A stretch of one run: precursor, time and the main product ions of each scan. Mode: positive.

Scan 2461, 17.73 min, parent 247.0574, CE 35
85.9743  10
98.9160  3
117.0089  3
140.9874  3
182.9625  7
184.8427  9
187.0365  17
189.1197  3
190.0462  3
191.0675  5
201.0359  53
203.0984  9
205.0389  5
206.1744  4
210.1663  6
210.8854  8
216.9450  6
228.2731  19
229.1334  100
230.0576  4
232.1250  17
237.8892  4

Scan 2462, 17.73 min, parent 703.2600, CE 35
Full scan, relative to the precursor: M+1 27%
363.1048  20
379.0354  52
395.2316  52
407.1273  28
419.0959  15
466.7946  13
511.3422  8
513.3961  36
557.2953  12
568.8325  16
627.4887  26
630.5627  29
685.3254  100

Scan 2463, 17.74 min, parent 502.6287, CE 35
235.1013  19
275.2364  11
276.9857  5
278.9796  6
281.2151  6
293.1030  38
294.1983  34
295.1434  10
296.0695  14
304.1233  9
309.0359  6
311.0173  43
315.9298  27
322.0653  27
325.1285  13
354.2954  11
366.3000  6
367.0872  21
367.9790  59
369.0320  5
370.9570  16
384.2228  21
386.1623  26
396.8183  7
398.2816  100
399.1196  16
399.8991  5
426.8284  7
428.1661  9
443.1679  22
455.8546  7
456.8762  19
458.3894  21
466.4494  29
467.2513  12
484.4410  47

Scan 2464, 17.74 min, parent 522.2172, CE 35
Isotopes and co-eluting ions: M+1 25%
165.0707  33
166.1320  23
182.0597  100
183.0683  57
224.9073  5
314.2056  9
315.0663  3
352.1925  5
352.9601  5
361.2038  4
365.3561  4
378.9784  4
388.8977  3
393.1749  5
394.2438  5
419.0325  7
425.3008  8
433.2682  4
439.2119  4
455.7841  3

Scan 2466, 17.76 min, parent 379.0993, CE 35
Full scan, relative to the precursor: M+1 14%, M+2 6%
115.9974  5
179.1591  5
181.0624  33
181.9694  35
188.1425  26
230.9409  14
247.1870  39
247.9248  5
253.9476  6
271.9653  12
277.0078  11
288.8365  27
291.1461  6
296.8879  29
313.1710  26
314.9786  7
316.3851  4
319.1532  15
321.0431  6
321.9116  7
323.1577  10
333.2352  51
334.3015  48
335.1833  11
349.7591  8
361.0588  100

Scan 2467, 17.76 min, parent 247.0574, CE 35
85.8829  19
109.0084  3
149.0854  3
166.9465  8
169.9722  3
172.0672  7
175.0257  5
177.0379  5
183.0971  6
187.1328  6
191.1963  4
200.9199  43
203.2412  6
205.0656  4
217.0441  8
218.8827  14
228.0035  15
229.0588  100
230.0717  5
232.0846  24

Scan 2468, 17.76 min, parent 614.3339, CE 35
267.9557  5
274.0790  4
331.9631  15
354.1276  5
356.3344  3
392.1575  3
406.1004  3
419.8422  4
422.2697  4
431.8740  6
433.3703  8
437.9694  100
443.1282  19
498.5338  3
526.1567  14
540.0328  3

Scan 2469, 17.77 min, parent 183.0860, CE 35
99.0652  5
110.9577  5
128.9982  10
137.0868  22
141.0908  14
141.9261  56
146.9798  46
155.1287  4
159.9563  5
165.0433  100
166.0128  77

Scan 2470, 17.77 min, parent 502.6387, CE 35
171.1328  3
209.0405  7
219.1182  7
244.8945  8
292.3471  7
294.1047  5
311.1839  11
340.1387  4
352.2118  10
368.1335  27
398.0095  100
399.0620  6
403.8864  18
406.2367  13
425.1779  7
436.0728  29
455.2854  8
457.1627  4
474.1728  22
483.8930  28
484.5009  5
493.3001  5

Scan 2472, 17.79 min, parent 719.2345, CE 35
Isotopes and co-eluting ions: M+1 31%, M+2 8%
528.2762  41
535.8198  20
586.1035  100
613.7838  21
644.0616  20
702.3163  74

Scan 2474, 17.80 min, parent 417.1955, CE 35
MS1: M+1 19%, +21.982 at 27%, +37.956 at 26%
127.0937  5
162.8668  8
187.1311  4
210.0675  11
231.2246  14
238.2099  5
242.2682  11
255.2294  32
263.2470  5
264.0580  6
271.1697  19
279.1984  21
285.2565  9
295.2111  11
301.1923  14
302.1498  9
305.9857  6
313.1935  39
319.1668  10
319.8235  10
326.9732  14
332.1807  17
341.2214  19
357.2910  6
371.1037  25
372.6641  13
376.2237  16
381.2969  28
395.0800  13
397.1852  22
399.1117  100
400.1263  27
401.1837  7
405.7734  21

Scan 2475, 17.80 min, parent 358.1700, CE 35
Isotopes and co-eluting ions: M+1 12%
114.8664  6
115.9325  4
162.8152  4
179.0208  5
208.8222  8
209.9820  11
226.9443  4
248.0747  5
258.8328  19
259.8563  34
269.2243  3
270.9070  3
295.2444  65
296.0821  100
313.1513  10
336.8664  3

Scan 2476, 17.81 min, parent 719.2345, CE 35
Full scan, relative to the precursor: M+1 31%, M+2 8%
291.0985  21
303.1490  7
381.1155  78
458.9149  11
545.2553  67
560.8228  100
646.2241  24

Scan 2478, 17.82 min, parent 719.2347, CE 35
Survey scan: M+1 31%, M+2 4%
335.3526  23
499.7205  44
549.1403  100
585.7655  38
586.4674  46
587.4280  42

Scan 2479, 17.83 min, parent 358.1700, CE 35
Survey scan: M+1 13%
114.8827  6
209.1040  6
209.9279  7
226.9499  3
255.0035  4
259.2097  9
259.8716  24
294.6837  38
295.8298  100
337.3276  3
338.9371  4
341.7402  43

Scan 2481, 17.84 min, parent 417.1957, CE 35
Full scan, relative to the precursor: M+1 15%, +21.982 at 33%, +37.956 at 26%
167.0839  15
208.8795  18
210.0848  10
217.1242  16
227.1043  20
237.0874  22
238.0142  24
252.0539  22
256.2524  17
281.1792  18
288.1643  53
295.2762  8
298.9914  9
301.7191  21
302.3672  44
313.2973  81
321.0213  41
324.8529  24
325.6598  11
327.2552  20
328.1967  57
346.0059  32
350.7698  33
352.8503  23
355.1146  5
357.0384  82
370.3575  10
371.1441  11
372.0459  11
374.0976  6
387.2902  5
393.6938  20
395.2505  20
397.2919  19
399.1003  100

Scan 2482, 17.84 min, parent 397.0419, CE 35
216.9280  3
249.0574  44
260.9712  48
262.9742  52
273.0164  11
280.9784  35
289.0531  10
291.0279  4
305.2013  4
306.9994  100
309.1207  13
332.9044  4
335.1261  56
351.0059  43
360.8421  9
366.0803  9
367.0909  7
379.0937  92

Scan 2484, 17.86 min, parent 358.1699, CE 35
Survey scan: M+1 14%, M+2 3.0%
115.0102  5
208.8509  11
257.9106  5
258.8411  30
294.8181  100
341.0734  17

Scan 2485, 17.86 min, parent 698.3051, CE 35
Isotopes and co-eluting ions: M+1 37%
324.9393  34
503.2094  100
566.1177  40
572.1593  26
662.5810  86

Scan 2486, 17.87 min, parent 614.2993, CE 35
332.1456  11
356.1282  10
392.0848  9
396.1490  11
432.3009  22
438.0315  100
442.6547  5
449.5249  4
478.9544  12
502.0374  7
515.8713  5
525.8642  17
568.0570  21
570.1205  7
596.0648  4

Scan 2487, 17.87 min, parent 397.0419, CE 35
248.9361  49
260.9935  50
262.9233  61
273.0161  10
280.9408  44
288.9691  11
291.0350  4
306.8742  100
308.9467  21
333.0745  3
335.1165  66
350.9819  63
353.1717  4
360.8842  11
367.1872  8
379.0913  90

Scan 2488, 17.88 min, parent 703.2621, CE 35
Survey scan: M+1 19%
363.1818  37
419.2167  28
481.3757  10
510.6108  25
532.2478  67
536.4151  9
537.4721  100
591.2703  29
605.3329  81
613.1354  18
684.9377  14

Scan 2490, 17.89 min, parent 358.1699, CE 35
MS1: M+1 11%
114.9427  8
150.0432  3
208.9073  9
226.0305  3
258.2096  6
258.9312  30
294.1176  10
294.8963  100

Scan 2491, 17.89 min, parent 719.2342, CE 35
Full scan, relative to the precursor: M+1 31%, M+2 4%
394.9854  41
421.2990  100
425.1283  35
551.9899  54
557.2290  65
700.7695  42

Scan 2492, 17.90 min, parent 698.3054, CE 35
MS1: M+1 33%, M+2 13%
394.2211  13
506.1102  19
564.3082  33
591.5664  71
616.4582  100
652.3411  8
681.3607  57

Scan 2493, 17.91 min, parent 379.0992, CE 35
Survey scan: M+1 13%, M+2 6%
132.0677  7
169.1354  4
177.0111  7
180.1121  5
184.0965  12
187.0573  26
218.0443  14
226.2343  8
231.0414  20
232.0217  12
243.2163  36
244.1071  6
247.0504  100
247.9457  20
250.9118  19
254.1722  10
255.1773  29
264.0017  7
277.9853  18
288.8397  63
290.0325  8
291.0705  9
291.7593  6
295.7547  13
300.9922  19
303.3093  21
312.9725  13
313.9095  11
317.9752  6
319.8636  11
331.0242  17
332.9351  37
336.0720  92
361.1191  63
362.2331  98
371.0283  19

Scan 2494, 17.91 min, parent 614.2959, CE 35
288.1256  4
289.8647  5
332.2365  7
362.2808  3
364.8675  7
392.1589  6
436.2045  4
438.0750  100
444.4153  4
451.7845  11
480.3154  6
492.9745  6
569.9544  5
605.6955  13

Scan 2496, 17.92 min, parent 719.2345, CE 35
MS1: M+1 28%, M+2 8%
365.2328  12
395.2387  40
422.9122  26
441.0098  19
464.6668  61
483.2776  82
494.8455  28
548.6916  93
659.1808  53
673.8916  70
701.3309  100

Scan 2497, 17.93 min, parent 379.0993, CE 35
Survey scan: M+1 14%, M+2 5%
130.1066  5
200.9545  29
218.9948  28
233.1607  5
247.0869  7
251.1730  9
275.2048  3
275.9259  5
290.7504  7
292.8299  5
316.3518  6
319.1793  20
332.9808  4
334.0470  5
336.1315  7
337.1418  7
344.9943  16
363.0918  100

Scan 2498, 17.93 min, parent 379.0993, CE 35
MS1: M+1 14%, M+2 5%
130.0806  5
183.9904  4
196.8549  5
218.0909  8
233.2047  4
247.0534  4
250.9419  9
255.9170  9
261.2057  3
262.9784  4
263.8209  4
267.0349  6
289.0792  11
290.8029  6
308.1994  6
313.1841  9
323.1093  4
334.1471  14
336.0836  100
362.3465  4

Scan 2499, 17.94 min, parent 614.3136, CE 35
273.2224  8
306.7358  6
348.9387  4
377.8480  11
379.1573  4
420.3140  11
437.9310  100
443.9697  29
448.4008  4
484.2211  6
506.1171  14
517.3672  7
539.4524  9
547.1064  12

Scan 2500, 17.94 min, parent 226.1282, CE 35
120.0518  4
144.1418  3
144.8816  5
148.0936  4
151.9338  6
154.9596  4
162.8958  100
166.0226  5
178.1880  5
180.1234  51
182.0715  6
184.8130  25
190.0595  9
190.9012  41
195.9734  4
197.0673  4
198.0416  12
203.1064  5
209.7692  12
211.7846  4

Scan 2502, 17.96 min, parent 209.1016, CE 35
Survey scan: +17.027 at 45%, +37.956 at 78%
144.9933  11
163.0474  100
167.1398  7
168.0562  10
177.1036  5
181.1035  5
191.0258  30
192.9981  5

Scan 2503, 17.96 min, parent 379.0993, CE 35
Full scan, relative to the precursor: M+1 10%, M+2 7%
201.0242  30
219.1018  19
247.0745  7
251.2522  6
259.0391  3
275.0787  4
291.0364  9
307.0509  4
317.1740  3
319.0780  20
320.9519  5
334.0005  5
335.1117  3
344.9756  27
362.9427  100

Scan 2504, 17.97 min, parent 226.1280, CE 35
163.0051  12
180.1600  5
190.8377  6
208.9208  100

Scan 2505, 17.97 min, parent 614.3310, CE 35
177.0311  3
336.4061  4
344.1118  19
378.0562  7
392.1119  10
396.3123  9
423.8427  12
438.0140  100
440.0341  6
443.7754  19
449.4548  10
452.1672  8
478.8256  5
480.1709  13
485.4805  10
493.0675  7
505.3688  7
521.8109  7
523.9855  20
552.3259  10
566.6768  12
567.9999  10
584.4778  6

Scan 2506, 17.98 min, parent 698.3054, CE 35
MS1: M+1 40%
270.2112  53
309.0975  66
358.9814  37
395.2340  44
419.0089  15
455.4000  37
499.2295  24
523.1978  31
565.0478  100
567.2977  78
595.1509  33
601.2535  21
663.0562  29

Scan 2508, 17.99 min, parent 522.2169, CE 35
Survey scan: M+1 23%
165.0193  17
182.1118  100

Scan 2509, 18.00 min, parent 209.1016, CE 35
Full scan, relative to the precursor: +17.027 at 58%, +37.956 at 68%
144.9283  8
162.9201  100
165.0122  4
167.1326  5
167.9567  13
181.1187  5
190.9932  28
192.9198  5

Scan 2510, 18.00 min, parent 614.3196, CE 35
183.9830  4
270.0577  5
313.9550  4
332.0154  9
377.3846  18
378.3275  18
388.2521  10
394.6568  5
395.3967  8
405.8727  10
422.3273  8
434.0314  4
436.0965  12
436.9974  13
438.0673  100
482.3299  7
489.6811  3
526.2633  21

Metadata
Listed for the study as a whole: Petroselinum crispum, blank sample
Acquired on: LTQ-FT (Thermo Fisher Scientific)
Sample: organism: Petroselinum crispum; cultivar: Paramount; tissue: shoot; treatment: cultivation shelf grown
Data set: LC-MS analysis of parsley
Repository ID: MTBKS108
